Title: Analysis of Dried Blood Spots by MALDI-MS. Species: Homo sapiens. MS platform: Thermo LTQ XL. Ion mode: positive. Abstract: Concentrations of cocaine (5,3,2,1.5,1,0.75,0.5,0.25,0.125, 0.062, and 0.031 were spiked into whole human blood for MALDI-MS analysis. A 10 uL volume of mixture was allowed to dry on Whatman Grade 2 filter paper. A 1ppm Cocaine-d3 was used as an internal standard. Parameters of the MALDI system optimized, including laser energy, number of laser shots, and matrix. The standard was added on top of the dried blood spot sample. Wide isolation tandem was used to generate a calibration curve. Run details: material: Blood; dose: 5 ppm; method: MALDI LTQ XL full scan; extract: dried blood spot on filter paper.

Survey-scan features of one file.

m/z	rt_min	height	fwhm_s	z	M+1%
179.4	0.03	2.2e6	2	-	-
221.0	0.03	2.1e6	1	-	-
266.0	0.03	2.1e6	1	-	-
303.1	0.03	1.9e6	2	-	-
282.3	0.03	1.8e6	2	-	-
241.0	0.03	1.8e6	2	-	-
248.1	0.03	1.8e6	2	-	-
296.2	0.03	1.8e6	2	-	-
252.3	0.03	1.8e6	2	-	-
220.0	0.03	1.7e6	2	-	-
281.4	0.03	1.6e6	1	-	-
242.1	0.03	1.6e6	2	-	-
189.3	0.03	1.6e6	2	-	-
230.2	0.03	1.5e6	2	-	-
294.0	0.03	1.4e6	2	-	-
289.1	0.03	1.4e6	1	-	-
190.1	0.03	1.4e6	2	-	-
309.1	0.03	1.4e6	2	-	-
262.1	0.03	1.3e6	2	-	-
244.1	0.03	1.3e6	1	-	-
295.0	0.03	1.3e6	1	-	-
311.3	0.03	1.3e6	2	-	-
283.4	0.03	1.3e6	1	-	-
251.3	0.03	1.2e6	2	-	-
263.2	0.03	1.2e6	2	-	-
231.3	0.03	1.2e6	1	-	-
285.2	0.03	1.2e6	1	-	-
250.3	0.03	1.2e6	2	-	-
192.3	0.03	1.1e6	1	-	-
286.3	0.03	1.1e6	2	-	-
264.0	0.03	1.1e6	2	-	-
297.2	0.03	1.1e6	1	-	-
365.5	0.03	1.1e6	2	-	-
279.3	0.03	1.1e6	1	-	-
387.4	0.03	1.0e6	2	-	-
375.5	0.03	1.0e6	2	-	-
249.3	0.03	1.0e6	2	-	-
385.4	0.03	1.0e6	2	-	-
284.1	0.03	9.8e5	2	-	-
377.5	0.03	9.5e5	2	-	-
